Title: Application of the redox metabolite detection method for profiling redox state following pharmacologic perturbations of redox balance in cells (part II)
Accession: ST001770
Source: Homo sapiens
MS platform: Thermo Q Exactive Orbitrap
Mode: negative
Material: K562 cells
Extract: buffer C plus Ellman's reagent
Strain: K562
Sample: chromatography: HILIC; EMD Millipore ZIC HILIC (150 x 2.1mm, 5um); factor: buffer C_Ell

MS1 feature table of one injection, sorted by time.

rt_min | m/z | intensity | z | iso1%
7.42 | 317.975 | 6.9e4 | - | -
7.42 | 124.988 | 6.6e4 | - | -
7.42 | 155.108 | 6.4e4 | - | -
7.42 | 216.088 | 6.4e4 | - | -
7.42 | 201.041 | 6.2e4 | - | -
7.42 | 564.185 | 6.2e4 | 1 | 19
7.44 | 399.098 | 2.0e5 | - | -
7.44 | 300.040 | 1.3e5 | - | -
7.46 | 111.009 | 9.4e5 | - | -
7.46 | 265.074 | 7.3e5 | 1 | 8
7.46 | 204.088 | 4.7e5 | - | -
7.46 | 171.030 | 4.5e5 | - | -
7.46 | 145.014 | 4.2e5 | - | -
7.46 | 264.077 | 2.3e5 | - | -
7.46 | 394.077 | 2.2e5 | 1 | 18
7.46 | 401.058 | 2.0e5 | - | -
7.46 | 393.150 | 2.0e5 | - | -
7.46 | 332.076 | 1.8e5 | - | -
7.46 | 180.073 | 1.6e5 | - | -
7.46 | 189.077 | 1.6e5 | - | -
7.46 | 371.110 | 1.3e5 | - | -
7.46 | 236.024 | 1.3e5 | - | -
7.46 | 789.240 | 1.2e5 | - | -
7.46 | 355.053 | 1.1e5 | - | -
7.46 | 406.109 | 1.1e5 | 1 | 23
7.46 | 300.026 | 1.1e5 | - | -
7.46 | 320.076 | 1.1e5 | - | -
7.46 | 218.023 | 1.0e5 | - | -
7.46 | 421.080 | 8.0e4 | - | -
7.46 | 152.035 | 7.5e4 | - | -
7.46 | 595.118 | 7.5e4 | 1 | 17
7.46 | 217.036 | 7.1e4 | - | -
7.46 | 293.052 | 7.0e4 | - | -
7.46 | 108.004 | 7.0e4 | - | -
7.46 | 596.206 | 6.9e4 | - | -
7.46 | 302.065 | 6.6e4 | - | -
7.46 | 620.006 | 6.4e4 | 1 | 16
7.46 | 597.133 | 6.4e4 | - | -
7.46 | 309.100 | 6.4e4 | - | -
7.46 | 243.051 | 6.2e4 | - | -
7.46 | 371.084 | 6.2e4 | - | -
7.48 | 608.162 | 1.1e5 | 1 | 36
7.50 | 219.032 | 4.5e5 | 1 | 9
7.50 | 218.035 | 1.4e5 | - | -
7.50 | 305.033 | 1.3e5 | - | -
7.50 | 203.052 | 1.3e5 | - | -
7.50 | 135.045 | 1.1e5 | - | -
7.50 | 158.003 | 9.5e4 | - | -
7.50 | 179.035 | 9.0e4 | - | -
7.50 | 253.002 | 8.7e4 | - | -
7.50 | 96.977 | 6.4e4 | - | -
7.52 | 427.087 | 6.7e4 | - | -
7.53 | 149.046 | 1.1e6 | - | -
7.53 | 297.047 | 5.7e5 | 1 | 10
7.53 | 212.024 | 3.1e5 | - | -
7.53 | 341.073 | 2.4e5 | 1 | 11
7.53 | 279.036 | 1.8e5 | - | -
7.53 | 374.997 | 1.5e5 | - | -
7.53 | 393.092 | 1.1e5 | 1 | 19
7.57 | 323.063 | 1.3e5 | 1 | 19
7.57 | 338.027 | 7.8e4 | - | -
7.57 | 308.013 | 7.2e4 | - | -
7.60 | 112.988 | 4.1e5 | - | -
7.60 | 76.970 | 1.7e5 | - | -
7.60 | 414.072 | 1.0e5 | 1 | 27
7.60 | 94.993 | 6.4e4 | - | -
7.60 | 156.943 | 6.0e4 | - | -
7.64 | 138.986 | 6.1e5 | - | -
7.64 | 229.987 | 4.9e5 | - | -
7.64 | 416.948 | 3.9e5 | - | -
7.64 | 260.993 | 2.0e5 | - | -
7.64 | 350.976 | 1.5e5 | - | -
7.64 | 283.069 | 1.5e5 | - | -
7.64 | 608.975 | 8.3e4 | - | -
7.64 | 118.015 | 6.7e4 | - | -
7.64 | 188.940 | 6.7e4 | - | -
7.64 | 178.992 | 6.6e4 | - | -
7.68 | 222.044 | 1.4e5 | - | -
7.68 | 293.069 | 1.3e5 | - | -
7.68 | 233.030 | 1.3e5 | - | -
7.68 | 341.172 | 7.6e4 | 1 | 23
7.68 | 145.051 | 7.0e4 | - | -
7.68 | 387.019 | 6.0e4 | - | -
7.71 | 113.024 | 2.6e5 | - | -
7.71 | 222.099 | 2.2e5 | - | -
7.71 | 177.041 | 6.6e4 | - | -
7.75 | 259.005 | 2.9e5 | - | -
7.79 | 348.030 | 1.6e5 | - | -
7.79 | 255.032 | 1.0e5 | - | -
7.79 | 354.068 | 8.3e4 | - | -
7.79 | 404.558 | 7.1e4 | - | -
7.82 | 111.009 | 8.8e5 | - | -
7.82 | 228.994 | 3.6e5 | 1 | 10
7.82 | 383.115 | 1.9e5 | 1 | 20
7.82 | 151.996 | 1.1e5 | - | -
7.82 | 384.051 | 1.1e5 | 1 | 30
7.82 | 283.030 | 7.0e4 | - | -
7.82 | 176.028 | 6.2e4 | - | -
7.82 | 140.072 | 6.1e4 | - | -
7.84 | 403.556 | 1.1e6 | - | -
7.84 | 365.121 | 8.6e4 | - | -
7.86 | 366.110 | 9.4e5 | - | -
7.86 | 130.015 | 8.6e5 | 1 | 5
7.86 | 808.124 | 7.3e5 | 1 | 25
7.86 | 353.073 | 4.6e5 | - | -
7.86 | 254.698 | 4.2e5 | - | -
7.86 | 370.100 | 3.0e5 | 1 | 14
7.86 | 132.030 | 2.8e5 | - | -
7.86 | 379.070 | 2.7e5 | 1 | 17
7.86 | 131.035 | 2.7e5 | - | -
7.86 | 404.058 | 2.6e5 | 1 | 4
7.86 | 162.041 | 2.4e5 | - | -
7.86 | 382.064 | 2.3e5 | - | -
7.86 | 116.929 | 1.8e5 | - | -
7.86 | 242.052 | 1.6e5 | - | -
7.86 | 95.014 | 1.6e5 | - | -
7.86 | 152.981 | 1.2e5 | - | -
7.86 | 360.131 | 1.2e5 | 1 | 7
7.86 | 257.031 | 1.1e5 | - | -
7.86 | 347.110 | 1.1e5 | 1 | 21
7.86 | 137.987 | 1.0e5 | - | -
7.86 | 159.066 | 9.3e4 | - | -
7.86 | 277.033 | 9.1e4 | - | -
7.86 | 196.029 | 8.6e4 | - | -
7.86 | 378.074 | 8.0e4 | - | -
7.86 | 227.079 | 7.0e4 | - | -
7.86 | 394.081 | 6.9e4 | - | -
7.86 | 265.148 | 6.9e4 | - | -
7.86 | 504.579 | 6.6e4 | - | -
7.86 | 123.902 | 6.4e4 | - | -
7.88 | 353.157 | 1.5e5 | 1 | 17
7.88 | 401.076 | 6.3e4 | - | -
7.89 | 101.024 | 1.1e6 | 1 | 5
7.89 | 175.025 | 9.9e5 | - | -
7.89 | 87.009 | 9.6e5 | - | -
7.89 | 215.033 | 8.2e5 | - | -
7.89 | 383.048 | 7.1e5 | - | -
7.89 | 161.046 | 5.6e5 | - | -
7.89 | 143.035 | 5.2e5 | - | -
7.89 | 153.017 | 4.2e5 | - | -
7.89 | 119.035 | 3.6e5 | - | -
7.89 | 217.030 | 3.2e5 | - | -
7.89 | 88.004 | 2.9e5 | - | -
7.89 | 80.965 | 2.5e5 | - | -
7.89 | 458.903 | 2.4e5 | 1 | 13
7.89 | 364.053 | 1.8e5 | 1 | 17
7.89 | 103.999 | 1.7e5 | - | -
7.89 | 253.093 | 1.5e5 | - | -
7.89 | 371.084 | 1.4e5 | - | -
7.89 | 72.993 | 1.3e5 | - | -
7.89 | 125.024 | 1.3e5 | - | -
7.89 | 295.885 | 1.2e5 | - | -
7.89 | 196.075 | 1.2e5 | - | -
7.89 | 830.106 | 1.2e5 | - | -
7.89 | 74.991 | 1.1e5 | - | -
7.89 | 303.036 | 1.0e5 | - | -
7.89 | 417.189 | 9.4e4 | - | -
7.89 | 324.058 | 9.4e4 | - | -
7.89 | 263.041 | 9.0e4 | - | -
7.89 | 114.020 | 8.8e4 | - | -
7.89 | 308.099 | 8.5e4 | 1 | 11
7.89 | 259.046 | 7.8e4 | - | -
7.89 | 386.035 | 7.5e4 | - | -
7.89 | 118.023 | 6.3e4 | - | -
7.93 | 135.024 | 2.3e5 | - | -
7.93 | 135.035 | 2.1e5 | - | -
7.93 | 200.068 | 1.9e5 | - | -
7.93 | 151.996 | 9.6e4 | - | -
7.93 | 403.061 | 9.4e4 | - | -
7.93 | 284.039 | 8.0e4 | - | -
7.93 | 134.047 | 6.8e4 | - | -
7.93 | 172.977 | 6.6e4 | - | -
7.93 | 92.022 | 6.1e4 | - | -
7.95 | 365.993 | 6.7e5 | - | -
7.97 | 102.056 | 3.7e5 | - | -
7.97 | 344.103 | 1.8e5 | - | -
7.97 | 133.014 | 1.5e5 | - | -
7.97 | 146.082 | 1.0e5 | - | -
7.97 | 200.057 | 8.5e4 | - | -
7.97 | 395.995 | 8.2e4 | - | -
7.97 | 338.056 | 7.3e4 | - | -
7.97 | 213.002 | 6.5e4 | - | -
8.00 | 290.088 | 7.2e5 | 1 | 16
8.00 | 111.020 | 6.3e5 | - | -
8.00 | 164.039 | 6.0e5 | - | -
8.00 | 322.083 | 4.4e5 | - | -
8.00 | 345.068 | 3.4e5 | - | -
8.00 | 135.025 | 2.3e5 | - | -
8.00 | 243.062 | 1.1e5 | - | -
8.00 | 357.048 | 9.7e4 | - | -
8.00 | 356.066 | 6.9e4 | - | -
8.00 | 349.014 | 6.6e4 | - | -
8.04 | 173.082 | 1.7e5 | - | -
8.04 | 293.050 | 1.5e5 | - | -
8.04 | 112.052 | 8.2e4 | - | -
8.04 | 287.039 | 7.0e4 | - | -
8.04 | 326.073 | 6.7e4 | - | -
8.04 | 283.022 | 6.5e4 | - | -
8.07 | 245.114 | 2.5e5 | 1 | 14
8.07 | 303.059 | 2.1e5 | - | -
